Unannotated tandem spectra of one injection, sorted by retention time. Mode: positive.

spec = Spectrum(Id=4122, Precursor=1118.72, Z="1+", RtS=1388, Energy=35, mz_values=[560.62,800.50,989.31,1060.94], intensity_values=[22,18,86,100])

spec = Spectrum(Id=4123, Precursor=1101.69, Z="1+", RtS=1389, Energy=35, mz_values=[339.22,357.29,372.31,391.18,455.94,485.23,486.28,504.31,514.21,536.27,607.29,619.33,632.40,637.41,647.19,665.23,745.31,859.33,875.55,891.24,892.47,922.58,970.46,988.49,1042.93,1043.56,1073.30,1083.52], intensity_values=[7,1,3,2,1,19,6,4,2,2,8,1,3,2,29,100,3,2,2,6,4,1,7,4,2,15,2,24])

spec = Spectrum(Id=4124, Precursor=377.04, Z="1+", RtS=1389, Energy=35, mz_values=[307.99,308.99], intensity_values=[31,100])

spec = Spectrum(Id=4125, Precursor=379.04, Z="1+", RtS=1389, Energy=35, mz_values=[310.12,311.03], intensity_values=[38,100])

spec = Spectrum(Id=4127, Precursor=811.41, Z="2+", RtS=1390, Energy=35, mz_values=[308.28,456.25,666.22,667.06,680.08,680.97,722.72,723.54,727.68,728.66,736.60,737.50,788.14,789.06,792.73,793.51,794.14,801.83,994.49,995.53,1065.47,1066.49,1164.57,1165.60,1166.67,1221.59,1222.58,1223.71], intensity_values=[2,3,14,3,53,9,14,4,4,2,100,20,16,6,3,5,4,4,6,3,7,6,14,12,4,5,5,2])

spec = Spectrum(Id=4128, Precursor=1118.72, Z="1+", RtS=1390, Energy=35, mz_values=[770.30,1066.50], intensity_values=[19,100])

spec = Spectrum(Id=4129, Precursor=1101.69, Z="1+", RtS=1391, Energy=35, mz_values=[339.19,372.28,391.27,456.23,485.29,486.17,504.28,514.25,536.15,607.28,619.16,632.32,637.22,647.35,665.24,745.38,833.85,834.59,859.51,873.45,875.27,891.40,892.29,970.45,988.55,1043.37,1073.49,1083.61], intensity_values=[6,2,2,1,18,7,5,3,3,9,2,2,2,30,100,3,2,2,3,2,2,6,8,5,4,21,3,30])

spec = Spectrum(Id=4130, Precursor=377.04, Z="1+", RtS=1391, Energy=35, mz_values=[308.00,308.99], intensity_values=[29,100])

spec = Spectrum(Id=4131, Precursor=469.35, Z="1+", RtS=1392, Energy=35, mz_values=[210.72,246.28,283.25,303.00,307.38,310.06,321.39,337.28,339.35,340.10,352.04,352.95,354.24,357.27,369.30,378.75,388.67,412.26,422.58,424.38,425.93,428.24,431.25,438.81,440.26,445.87,451.07,452.21], intensity_values=[16,6,6,7,19,31,12,24,37,100,20,10,18,31,27,8,24,21,19,26,6,13,22,10,8,7,64,29])

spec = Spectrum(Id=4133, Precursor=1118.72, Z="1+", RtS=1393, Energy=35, mz_values=[449.23,749.99,962.58,1091.09,1100.81], intensity_values=[18,11,3,18,100])

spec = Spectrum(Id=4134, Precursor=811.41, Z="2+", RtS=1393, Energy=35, mz_values=[308.26,439.23,456.34,666.16,666.98,680.16,680.89,722.30,723.00,727.65,728.48,736.66,737.48,788.17,788.95,792.85,793.68,794.49,801.74,994.51,995.51,1065.54,1066.55,1164.54,1165.56,1166.58,1221.61,1222.60], intensity_values=[3,2,2,11,4,51,10,7,14,3,3,100,28,17,7,3,10,4,5,4,3,5,7,13,17,4,5,7])

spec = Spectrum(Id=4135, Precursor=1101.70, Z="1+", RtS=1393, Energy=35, mz_values=[339.20,357.00,372.36,391.28,485.27,486.29,504.41,514.26,536.41,598.39,607.34,619.40,632.26,647.18,665.24,712.48,745.19,778.38,834.43,873.51,891.37,892.35,922.58,970.60,988.38,1043.43,1073.15,1083.62], intensity_values=[6,2,1,3,19,7,4,5,2,4,12,2,2,27,100,2,2,1,1,2,9,7,1,6,6,20,2,34])
